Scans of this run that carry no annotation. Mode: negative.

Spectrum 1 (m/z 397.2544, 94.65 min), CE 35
m/e | relative abundance
239.2433 | 8
240.8819 | 13
251.0688 | 8
312.3608 | 12
323.2259 | 16
325.2334 | 47
331.3215 | 8
337.2606 | 15
341.1311 | 33
343.4072 | 94
350.8308 | 8
351.6554 | 9
352.8260 | 23
360.7351 | 12
369.1250 | 14
377.3793 | 13
379.0978 | 100
379.7875 | 72

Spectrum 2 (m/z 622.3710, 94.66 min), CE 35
m/e | relative abundance
187.0847 | 100
230.2636 | 27
323.1711 | 18
343.2767 | 11
366.1302 | 58
384.3490 | 15
452.3942 | 36
480.1790 | 12
514.5273 | 14
523.4041 | 10
560.0195 | 44
564.4848 | 40
574.5455 | 12
576.3332 | 29
578.8391 | 17
580.2345 | 19
584.3610 | 11
604.2304 | 44

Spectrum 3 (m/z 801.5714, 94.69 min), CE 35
m/e | relative abundance
281.2325 | 95
393.1052 | 4
473.1503 | 5
491.4919 | 8
499.2696 | 5
504.5635 | 3
507.5040 | 4
517.2988 | 5
545.4033 | 23
561.4041 | 3
628.7796 | 3
719.4883 | 3
739.6087 | 4
755.3271 | 100
757.3503 | 15
765.9230 | 4
780.1572 | 3
783.4200 | 11

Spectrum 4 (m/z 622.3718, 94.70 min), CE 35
m/e | relative abundance
187.1416 | 26
267.2794 | 10
281.1689 | 10
343.0665 | 20
366.2986 | 100
384.2720 | 10
394.4097 | 14
401.1390 | 9
431.4520 | 13
452.4565 | 50
459.2313 | 12
519.4949 | 17
576.2082 | 45
584.7204 | 9
600.0309 | 10
603.7148 | 28
605.1561 | 13
607.5814 | 10

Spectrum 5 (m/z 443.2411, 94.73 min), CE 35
m/e | relative abundance
277.2942 | 35
293.0272 | 84
298.8489 | 15
315.2556 | 23
335.2705 | 15
337.7708 | 23
353.3798 | 25
369.2496 | 23
387.3673 | 100
388.3875 | 66
389.3971 | 34
391.1375 | 16
397.2108 | 37
398.0043 | 13
399.3473 | 55
407.2176 | 74
425.2078 | 68
428.0731 | 27

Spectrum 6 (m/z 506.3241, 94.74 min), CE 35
m/e | relative abundance
223.0787 | 23
224.2437 | 32
242.1030 | 45
268.0282 | 39
378.3743 | 23
391.4811 | 26
433.6870 | 59
434.5027 | 25
438.1382 | 17
459.3460 | 56
460.2836 | 43
462.3371 | 100
463.4835 | 18
464.8368 | 16
468.2036 | 25
470.1614 | 60
488.4978 | 51
489.3408 | 25

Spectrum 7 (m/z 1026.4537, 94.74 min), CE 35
m/e | relative abundance
377.4294 | 12
488.1151 | 20
542.4316 | 62
688.7157 | 14
721.5710 | 13
740.2878 | 39
766.3089 | 69
780.7174 | 15
784.0894 | 100
828.8383 | 23
878.8656 | 14
953.5002 | 22
966.1423 | 11
982.1935 | 16
1006.3879 | 63
1007.3535 | 20
1008.9175 | 12
1010.3409 | 60

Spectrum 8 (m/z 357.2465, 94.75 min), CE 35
m/e | relative abundance
171.0601 | 2
201.1676 | 6
215.1020 | 4
229.2509 | 7
243.2143 | 4
257.2210 | 8
269.1691 | 2
271.1026 | 5
273.1703 | 4
285.2156 | 4
287.1699 | 3
295.0563 | 2
297.3030 | 7
299.3101 | 4
313.3175 | 3
323.3380 | 8
339.3288 | 100
341.2960 | 12

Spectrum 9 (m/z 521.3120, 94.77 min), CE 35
m/e | relative abundance
175.0445 | 3
281.2997 | 4
282.2960 | 2
361.3828 | 17
429.3570 | 68
447.3400 | 100
467.4681 | 4
477.2673 | 3
502.3884 | 3
503.5427 | 9
505.4329 | 2
506.4833 | 4

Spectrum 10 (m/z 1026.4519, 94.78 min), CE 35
m/e | relative abundance
341.3279 | 25
377.2640 | 40
433.3634 | 25
540.4855 | 36
542.2968 | 27
651.5121 | 24
652.6647 | 41
660.7398 | 65
677.3561 | 33
686.4908 | 20
732.7397 | 43
740.5803 | 36
766.2709 | 23
784.4438 | 100
975.8337 | 20
982.4714 | 56
998.2507 | 15
1008.8260 | 56

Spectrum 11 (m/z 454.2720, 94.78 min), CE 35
m/e | relative abundance
407.4965 | 15
408.3596 | 100
410.3285 | 2
435.7807 | 5
436.4069 | 4

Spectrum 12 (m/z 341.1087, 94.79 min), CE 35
m/e | relative abundance
112.8504 | 19
118.9900 | 19
130.8799 | 12
142.9598 | 39
160.8039 | 14
166.8215 | 8
178.9491 | 100
183.0715 | 12
185.1573 | 8
279.3145 | 7
280.3040 | 6
285.2584 | 14
295.1050 | 9
297.0729 | 13
297.7444 | 11
309.2933 | 8
321.1226 | 7
325.2350 | 9

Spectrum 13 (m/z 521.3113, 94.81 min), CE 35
m/e | relative abundance
175.1275 | 4
361.4330 | 13
415.5007 | 2
429.3502 | 69
447.3454 | 100
467.4208 | 3
503.3396 | 4

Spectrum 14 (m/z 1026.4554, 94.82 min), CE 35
m/e | relative abundance
426.2358 | 5
486.1813 | 4
506.4474 | 9
524.2740 | 11
541.9835 | 5
642.4661 | 8
686.6371 | 19
740.4941 | 40
748.5333 | 11
766.1696 | 18
784.2603 | 100
930.3228 | 5
936.7004 | 12
982.4009 | 12
983.3059 | 8
990.6572 | 16
1007.9205 | 13
1008.7598 | 35

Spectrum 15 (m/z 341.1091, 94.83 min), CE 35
m/e | relative abundance
100.9316 | 7
112.9553 | 20
119.0162 | 19
130.8870 | 6
143.1236 | 9
179.0081 | 100
183.0341 | 9
229.1316 | 8
255.1237 | 8
272.1963 | 7
272.8867 | 7
279.2945 | 6
285.2127 | 22
297.3307 | 12
309.2649 | 10
322.1280 | 34
323.3323 | 82
325.2596 | 53

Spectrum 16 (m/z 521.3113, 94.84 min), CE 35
m/e | relative abundance
361.4195 | 3
429.3743 | 12
430.4266 | 60
447.4562 | 22
448.4142 | 100
468.4716 | 3
499.9980 | 3
504.0551 | 3
507.5389 | 5

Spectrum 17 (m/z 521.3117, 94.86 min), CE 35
m/e | relative abundance
174.9765 | 5
361.3386 | 14
429.3713 | 67
447.3469 | 100
503.4523 | 4

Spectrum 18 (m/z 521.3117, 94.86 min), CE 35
m/e | relative abundance
174.8370 | 3
175.8547 | 3
361.4465 | 6
362.4289 | 17
429.3696 | 24
430.4559 | 67
447.4263 | 37
448.4574 | 100
466.3448 | 3
468.3882 | 8
478.2128 | 3
504.1368 | 2
504.8962 | 3
507.5059 | 5

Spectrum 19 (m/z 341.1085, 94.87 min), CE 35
m/e | relative abundance
100.9430 | 15
112.9515 | 26
130.9748 | 8
143.1123 | 12
150.8779 | 11
160.9772 | 15
179.0677 | 100
183.0834 | 9
273.1168 | 8
281.2820 | 14
285.1708 | 11
295.0768 | 16
299.1050 | 13
309.3058 | 10
310.2285 | 8
322.1444 | 11
323.3292 | 92
325.1296 | 17

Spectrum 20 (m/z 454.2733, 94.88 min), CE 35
m/e | relative abundance
407.4651 | 14
408.4241 | 100
435.9820 | 6

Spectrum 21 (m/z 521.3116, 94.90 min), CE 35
m/e | relative abundance
175.1476 | 3
361.1987 | 3
362.3989 | 13
416.3495 | 3
430.3751 | 61
447.3688 | 18
448.4705 | 100
468.2676 | 2
476.2089 | 3
504.5509 | 5
507.4365 | 2

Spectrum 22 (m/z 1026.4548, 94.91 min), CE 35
m/e | relative abundance
487.7935 | 27
542.3177 | 8
543.3901 | 17
577.4077 | 17
596.5513 | 19
603.2657 | 8
612.5187 | 10
650.2065 | 21
671.4442 | 28
681.6260 | 18
785.5750 | 26
921.9504 | 16
925.7426 | 7
943.4814 | 12
963.0664 | 100
983.6985 | 16
1005.4479 | 18
1009.5208 | 21

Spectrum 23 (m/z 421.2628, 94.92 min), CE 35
m/e | relative abundance
150.8847 | 10
254.2228 | 8
257.1126 | 10
266.1837 | 19
271.1115 | 34
272.1518 | 47
273.3126 | 25
333.3880 | 14
351.1534 | 11
352.9484 | 38
374.9520 | 56
377.2254 | 100
389.3467 | 15
393.0253 | 7
394.4367 | 12
402.6974 | 19
403.3823 | 68
404.2612 | 9

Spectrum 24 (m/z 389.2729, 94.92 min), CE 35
m/e | relative abundance
345.2313 | 2
371.3297 | 100
372.3380 | 10
373.3163 | 13

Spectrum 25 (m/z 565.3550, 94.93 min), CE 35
m/e | relative abundance
215.1055 | 23
245.2268 | 20
269.1311 | 45
270.1199 | 100
271.0255 | 65
393.8505 | 24
395.2372 | 27
432.2913 | 30
433.0343 | 29
451.5248 | 29
452.3643 | 33
459.4734 | 29
461.2117 | 38
479.1873 | 37
519.5126 | 58
521.3775 | 50
529.2777 | 31
547.5877 | 31

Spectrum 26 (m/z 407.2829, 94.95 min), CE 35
m/e | relative abundance
329.3727 | 3
343.3446 | 8
389.3492 | 100

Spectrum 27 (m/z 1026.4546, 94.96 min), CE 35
m/e | relative abundance
403.4711 | 9
507.4642 | 34
533.7369 | 11
542.0906 | 27
573.4032 | 15
649.0522 | 14
723.4452 | 11
731.5950 | 11
740.4592 | 32
741.4303 | 71
784.3472 | 19
785.1914 | 63
791.9353 | 28
936.6351 | 13
962.9457 | 75
982.8452 | 100
983.5225 | 39
1009.8359 | 10

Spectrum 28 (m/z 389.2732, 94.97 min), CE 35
m/e | relative abundance
343.3326 | 2
371.3294 | 100
372.3514 | 12
373.3169 | 11
374.3881 | 2

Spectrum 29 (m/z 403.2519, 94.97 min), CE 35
m/e | relative abundance
134.9509 | 4
150.0343 | 5
151.0759 | 6
243.2396 | 4
260.0392 | 5
277.0326 | 8
315.2429 | 5
319.1310 | 4
339.3778 | 40
355.1585 | 8
357.1688 | 19
359.3229 | 41
362.1945 | 3
366.8852 | 4
383.0471 | 4
384.7124 | 9
385.3748 | 100
387.4288 | 56

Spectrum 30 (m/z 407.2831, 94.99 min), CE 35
m/e | relative abundance
329.3553 | 3
343.3502 | 7
389.3760 | 100

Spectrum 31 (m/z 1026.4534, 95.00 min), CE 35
m/e | relative abundance
488.5244 | 16
507.1541 | 17
531.3204 | 9
537.4409 | 12
542.3339 | 30
543.2642 | 100
685.9722 | 29
696.6785 | 9
700.4312 | 14
705.2255 | 14
741.6187 | 29
763.6319 | 21
784.6830 | 55
830.2528 | 44
963.0757 | 41
982.1600 | 12
983.2633 | 44
1009.4055 | 21

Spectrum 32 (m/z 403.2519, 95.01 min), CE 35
m/e | relative abundance
130.9992 | 7
148.8316 | 2
150.8553 | 8
152.9303 | 3
201.1669 | 4
229.1509 | 2
261.2067 | 10
277.2914 | 10
331.3906 | 4
336.0638 | 4
339.2886 | 8
343.2912 | 13
345.2218 | 7
357.0524 | 35
359.2395 | 10
371.1561 | 5
384.9961 | 80
387.3571 | 100

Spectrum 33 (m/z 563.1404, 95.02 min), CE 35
m/e | relative abundance
269.0372 | 100
287.2327 | 3
311.1409 | 2
413.2884 | 2
425.1371 | 3
431.2377 | 26
443.1601 | 7
517.2940 | 3
519.5128 | 2
544.5182 | 4
545.3190 | 3

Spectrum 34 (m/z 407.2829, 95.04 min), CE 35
m/e | relative abundance
329.3626 | 2
343.3380 | 9
389.3444 | 100

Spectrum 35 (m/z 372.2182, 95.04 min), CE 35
m/e | relative abundance
133.0745 | 5
146.0574 | 2
151.1320 | 8
175.9608 | 15
186.1381 | 4
203.1261 | 13
217.1400 | 22
220.1207 | 6
247.7604 | 3
254.1053 | 5
271.2690 | 67
272.3258 | 4
285.1953 | 4
286.2415 | 3
297.8973 | 3
328.2525 | 100
354.0610 | 27
354.9792 | 7

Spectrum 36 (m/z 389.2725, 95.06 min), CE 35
m/e | relative abundance
371.3338 | 100
372.3709 | 12
373.2964 | 10

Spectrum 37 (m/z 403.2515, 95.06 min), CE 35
m/e | relative abundance
136.8691 | 5
151.0358 | 5
152.9028 | 5
234.1493 | 3
241.2596 | 3
275.1014 | 4
296.7924 | 6
304.0750 | 4
339.3824 | 33
341.1809 | 23
345.3805 | 6
348.9325 | 16
356.8886 | 39
359.2723 | 18
367.0329 | 22
375.1442 | 13
385.3751 | 100
387.3580 | 97

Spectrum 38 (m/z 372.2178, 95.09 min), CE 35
m/e | relative abundance
138.0739 | 3
151.1078 | 6
164.0610 | 3
177.1536 | 14
185.9365 | 19
189.1930 | 2
201.0953 | 3
209.2227 | 2
216.1726 | 3
217.1570 | 8
220.2331 | 4
254.1112 | 5
271.1916 | 81
286.1539 | 3
300.3073 | 4
328.3499 | 100
354.1051 | 26
355.1335 | 6

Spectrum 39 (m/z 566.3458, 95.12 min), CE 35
m/e | relative abundance
281.2602 | 3
506.3212 | 100

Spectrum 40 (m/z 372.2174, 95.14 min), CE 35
m/e | relative abundance
138.1262 | 5
159.9500 | 2
176.1510 | 8
177.1192 | 12
185.9717 | 17
189.1939 | 4
203.0464 | 5
207.1734 | 2
217.0473 | 12
220.2726 | 5
244.2380 | 2
271.2553 | 58
277.9893 | 4
325.3789 | 3
326.2171 | 2
328.2363 | 100
353.8106 | 19
355.2715 | 7

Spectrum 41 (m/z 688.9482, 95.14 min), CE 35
m/e | relative abundance
281.2307 | 5
381.3231 | 2
455.3890 | 2
581.1437 | 100
642.7071 | 21
645.3229 | 3
670.5032 | 3
671.4395 | 4

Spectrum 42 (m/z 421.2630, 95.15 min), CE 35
m/e | relative abundance
143.0266 | 9
147.0463 | 9
187.0418 | 8
271.2313 | 47
272.3007 | 76
273.2672 | 61
281.1099 | 8
331.2815 | 7
339.3423 | 15
353.0021 | 13
356.9935 | 12
374.9409 | 36
376.2688 | 19
377.3254 | 100
383.3137 | 8
389.3375 | 10
403.3249 | 64
404.2787 | 23

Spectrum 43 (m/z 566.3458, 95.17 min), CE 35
m/e | relative abundance
281.2962 | 3
506.4355 | 100

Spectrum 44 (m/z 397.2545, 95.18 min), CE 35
m/e | relative abundance
195.0635 | 8
219.9740 | 6
229.0502 | 7
241.2729 | 6
251.2404 | 9
283.3022 | 8
308.9020 | 6
325.3594 | 23
335.4068 | 16
343.3150 | 67
351.3566 | 17
353.1817 | 36
355.1886 | 21
356.4388 | 6
361.2545 | 6
379.2087 | 100
380.1843 | 16
382.2698 | 7

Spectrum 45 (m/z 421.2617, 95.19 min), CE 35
m/e | relative abundance
146.9714 | 9
186.0943 | 14
266.2494 | 10
271.2948 | 14
272.1743 | 36
273.2199 | 52
321.3860 | 10
353.2417 | 17
359.3557 | 29
375.0939 | 46
376.3101 | 33
377.3076 | 100
389.6694 | 11
393.1013 | 20
403.2802 | 98
405.1245 | 11
411.6665 | 14
414.4830 | 8

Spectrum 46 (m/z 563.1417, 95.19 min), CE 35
m/e | relative abundance
269.0970 | 100
311.1672 | 5
339.3523 | 2
431.2361 | 15
443.2953 | 7
519.6266 | 2
531.2224 | 2
544.9683 | 5

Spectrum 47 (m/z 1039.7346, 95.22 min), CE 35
m/e | relative abundance
421.0007 | 9
560.9069 | 10
743.0475 | 19
753.5923 | 68
766.2885 | 9
773.4673 | 20
778.4482 | 17
779.1641 | 34
796.7458 | 8
797.6703 | 43
947.3214 | 31
959.4360 | 7
969.8179 | 27
988.0521 | 100
993.4182 | 20
1022.2126 | 21

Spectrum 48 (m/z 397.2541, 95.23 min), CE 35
m/e | relative abundance
167.1289 | 6
259.1308 | 10
281.1385 | 4
297.1007 | 7
301.1999 | 7
311.1464 | 10
325.4013 | 15
327.2278 | 5
334.3904 | 10
337.3564 | 5
343.4154 | 100
353.2864 | 60
354.9144 | 13
361.0470 | 18
367.2959 | 15
379.3678 | 76
380.2846 | 26
381.3772 | 9

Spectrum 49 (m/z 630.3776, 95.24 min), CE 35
m/e | relative abundance
261.3242 | 5
272.1509 | 4
279.3182 | 100
368.3172 | 9
375.3665 | 3
391.1985 | 4
415.4320 | 3
419.2820 | 2
431.3911 | 4
458.4670 | 3
474.1115 | 2
476.4683 | 9
500.0131 | 3
569.2672 | 4
584.3552 | 6
587.5988 | 2
612.0856 | 9
612.9938 | 16

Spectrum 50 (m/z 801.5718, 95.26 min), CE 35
m/e | relative abundance
362.1089 | 3
456.2789 | 3
471.4146 | 6
491.1904 | 8
502.3907 | 3
517.0341 | 20
521.4653 | 3
533.6202 | 5
561.2330 | 3
573.8502 | 4
637.5597 | 4
707.8067 | 3
741.7420 | 3
755.1288 | 100
757.4641 | 10
765.7011 | 3
783.1973 | 7
783.8614 | 7

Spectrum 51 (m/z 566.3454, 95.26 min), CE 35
m/e | relative abundance
282.2644 | 3
465.3608 | 2
505.4484 | 2
506.3832 | 11
507.3648 | 100
523.3055 | 5
549.5530 | 6

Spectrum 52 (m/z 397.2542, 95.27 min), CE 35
m/e | relative abundance
194.9850 | 9
217.1100 | 8
235.1357 | 8
238.1190 | 5
272.1677 | 7
325.2996 | 18
335.3102 | 18
343.3704 | 95
351.2560 | 15
353.1514 | 34
354.1585 | 7
355.1183 | 24
359.2228 | 8
361.2140 | 9
369.4416 | 8
377.2672 | 9
379.1999 | 100
380.0891 | 14

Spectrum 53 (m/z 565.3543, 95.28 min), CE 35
m/e | relative abundance
209.1596 | 41
237.1050 | 23
269.0991 | 96
271.1184 | 42
311.0998 | 16
345.1111 | 21
351.3485 | 18
409.8024 | 24
444.5258 | 17
447.3140 | 26
485.3871 | 24
486.9692 | 17
499.1187 | 18
505.4213 | 54
519.9813 | 49
521.3486 | 81
529.1828 | 16
547.5460 | 100

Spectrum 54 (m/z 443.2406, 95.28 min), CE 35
m/e | relative abundance
144.8513 | 8
147.1412 | 7
183.2092 | 9
271.3312 | 9
291.2256 | 22
293.0377 | 6
353.3962 | 24
381.4224 | 7
387.3840 | 100
388.6552 | 14
389.4457 | 29
393.4317 | 7
397.0546 | 7
399.3919 | 39
407.4576 | 49
425.2355 | 76
426.4040 | 13
441.5006 | 9

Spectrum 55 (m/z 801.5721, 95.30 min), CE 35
m/e | relative abundance
255.3157 | 32
281.2340 | 100
341.3349 | 2
417.1024 | 4
431.1976 | 3
456.4544 | 3
491.1665 | 7
517.2395 | 31
549.3849 | 3
597.0024 | 2
685.1351 | 3
711.4511 | 6
755.2967 | 84
757.1517 | 3
757.7603 | 9
765.5605 | 5
781.0815 | 2
785.0399 | 2

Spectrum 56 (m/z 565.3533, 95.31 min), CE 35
m/e | relative abundance
269.2127 | 100
270.0466 | 64
271.1116 | 28
339.9467 | 33
357.3629 | 28
403.3141 | 28
433.2515 | 41
450.2507 | 32
469.3311 | 24
503.4892 | 28
508.3457 | 34
519.3328 | 78
521.3061 | 65
523.0901 | 36
535.4188 | 27
547.2047 | 66
547.8370 | 48
549.4781 | 40

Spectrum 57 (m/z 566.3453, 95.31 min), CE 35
m/e | relative abundance
309.0705 | 2
388.1478 | 2
397.3577 | 3
506.8061 | 29
507.4941 | 100
523.4591 | 3
531.3423 | 3
549.3510 | 3
550.2758 | 4

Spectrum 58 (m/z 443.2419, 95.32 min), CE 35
m/e | relative abundance
207.1369 | 23
235.2089 | 37
261.2739 | 72
288.0643 | 17
291.1699 | 55
293.0250 | 39
369.4088 | 45
383.4570 | 20
388.4403 | 30
389.4377 | 43
396.9533 | 46
399.4696 | 75
407.2669 | 44
413.3926 | 32
415.5047 | 22
424.8294 | 100
425.4545 | 55
426.2681 | 49

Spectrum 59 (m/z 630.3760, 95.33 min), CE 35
m/e | relative abundance
279.3196 | 100
337.3728 | 4
352.6796 | 4
368.2701 | 3
411.7075 | 2
441.5062 | 4
460.0258 | 6
476.2863 | 3
480.5406 | 4
508.4038 | 3
545.8616 | 5
583.7016 | 5
584.4227 | 5
586.8730 | 3
596.6495 | 4
601.3599 | 3
611.8604 | 3
612.6202 | 18

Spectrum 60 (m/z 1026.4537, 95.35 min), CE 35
m/e | relative abundance
305.9782 | 9
338.0486 | 7
506.0166 | 8
519.8552 | 8
523.9141 | 13
623.7080 | 10
650.7443 | 12
668.7665 | 21
740.5234 | 42
765.8306 | 10
766.5369 | 11
782.5267 | 8
784.2661 | 100
843.7954 | 6
891.8976 | 7
932.1324 | 9
982.8203 | 8
1007.6959 | 7

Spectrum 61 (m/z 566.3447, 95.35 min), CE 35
m/e | relative abundance
506.4164 | 16
507.4505 | 100
523.5216 | 2
549.1177 | 6
549.7849 | 3

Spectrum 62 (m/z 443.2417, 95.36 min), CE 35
m/e | relative abundance
261.1143 | 14
289.1331 | 11
291.2164 | 29
293.0818 | 47
332.2744 | 12
341.1378 | 11
342.9914 | 16
353.3294 | 12
358.2649 | 11
365.3231 | 11
381.4254 | 20
387.4498 | 100
389.3530 | 53
396.9766 | 22
399.2634 | 51
407.4730 | 23
413.5090 | 13
425.1484 | 70

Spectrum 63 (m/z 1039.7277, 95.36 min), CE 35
m/e | relative abundance
508.2873 | 61
562.1323 | 14
752.5771 | 52
796.4406 | 40
797.0654 | 39
817.0994 | 12
849.3800 | 18
885.1666 | 23
907.1609 | 60
931.1620 | 18
995.5522 | 35
1010.2010 | 25
1016.7531 | 77
1020.8947 | 12
1021.8163 | 11
1023.5132 | 100
1034.0095 | 42

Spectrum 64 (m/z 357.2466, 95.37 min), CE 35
m/e | relative abundance
170.9479 | 5
201.1705 | 4
229.1936 | 6
241.0708 | 3
243.1059 | 3
245.2987 | 4
257.1028 | 5
269.0966 | 4
271.3081 | 5
273.2325 | 3
283.2590 | 3
285.2521 | 7
299.3055 | 4
311.1372 | 5
313.1755 | 4
323.1743 | 9
339.3563 | 100
341.2646 | 20

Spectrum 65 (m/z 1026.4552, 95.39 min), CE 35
m/e | relative abundance
470.4502 | 50
506.1444 | 23
542.0181 | 37
542.6255 | 18
646.8518 | 25
730.4655 | 12
740.3192 | 91
748.1517 | 24
754.1619 | 17
766.2651 | 42
783.8282 | 31
784.4496 | 100
850.6271 | 25
982.6097 | 20
986.1472 | 14
1008.0725 | 40
1008.9686 | 33
1024.5105 | 15

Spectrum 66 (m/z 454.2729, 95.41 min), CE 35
m/e | relative abundance
407.3753 | 10
408.4134 | 100
435.9309 | 4

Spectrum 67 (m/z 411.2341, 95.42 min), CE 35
m/e | relative abundance
179.0741 | 4
198.8048 | 4
239.2844 | 6
281.3060 | 8
339.3882 | 100
353.1383 | 8
354.1015 | 4
365.4443 | 11
367.1543 | 23
367.9073 | 4
375.0619 | 6
379.4129 | 5
383.4348 | 8
390.2897 | 4
391.7517 | 16
393.3376 | 51
395.1555 | 5
396.1651 | 7

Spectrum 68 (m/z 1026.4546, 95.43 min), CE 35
m/e | relative abundance
426.0486 | 26
452.4322 | 18
488.4466 | 18
505.3188 | 20
523.2188 | 26
524.0876 | 32
542.2118 | 41
572.2775 | 14
618.1253 | 21
740.4227 | 18
748.1477 | 27
766.3427 | 32
784.2678 | 100
786.4017 | 30
930.2177 | 20
981.7957 | 28
1008.5796 | 40
1019.3416 | 63

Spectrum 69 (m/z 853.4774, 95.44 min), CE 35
m/e | relative abundance
578.8254 | 29
581.4086 | 25
752.6398 | 23
755.3776 | 15
760.3571 | 21
773.6172 | 20
775.3784 | 16
777.1723 | 27
777.7933 | 12
793.4932 | 13
805.2493 | 19
806.1734 | 34
807.4481 | 100
810.7414 | 17
811.7084 | 24
815.0529 | 24
835.3600 | 11
837.9783 | 14

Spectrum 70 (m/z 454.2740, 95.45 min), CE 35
m/e | relative abundance
407.6914 | 18
408.3413 | 100
410.1661 | 2
435.9746 | 5

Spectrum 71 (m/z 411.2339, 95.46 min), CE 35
m/e | relative abundance
237.2772 | 7
257.9415 | 5
263.1452 | 7
267.3042 | 6
281.3521 | 21
299.3523 | 5
304.7647 | 15
306.0114 | 6
335.3288 | 12
339.3852 | 96
364.9258 | 38
367.0547 | 42
375.3851 | 16
391.4679 | 18
393.0738 | 100
394.0903 | 23
395.2070 | 8
396.7235 | 18

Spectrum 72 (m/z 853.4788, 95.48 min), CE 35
m/e | relative abundance
393.1162 | 11
531.1929 | 14
575.4472 | 11
611.1858 | 12
641.8967 | 10
681.4126 | 14
697.0705 | 16
752.7520 | 15
759.7510 | 15
767.7488 | 13
769.4235 | 11
799.7393 | 14
807.2425 | 100
809.3679 | 92
817.1048 | 16
818.7975 | 15
825.2710 | 16
835.6063 | 33

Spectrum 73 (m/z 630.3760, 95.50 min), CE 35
m/e | relative abundance
279.2867 | 100
281.2139 | 4
295.9672 | 4
299.2128 | 2
311.2146 | 3
368.3627 | 6
453.9214 | 3
530.5084 | 3
545.5628 | 2
568.2470 | 5
584.3815 | 7
602.1216 | 3
611.6334 | 13
612.5257 | 17

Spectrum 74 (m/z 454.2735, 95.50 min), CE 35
m/e | relative abundance
407.4463 | 15
408.3746 | 100
409.2641 | 2
435.7840 | 4
436.4453 | 2

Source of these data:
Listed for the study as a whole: Petroselinum crispum, blank sample
Mass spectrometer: LTQ-FT (Thermo Fisher Scientific)
Sample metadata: treatment: cultivation shelf grown, 34S labeled; tissue: root; organism: Petroselinum crispum
Dataset: LC-MS analysis of parsley
Repository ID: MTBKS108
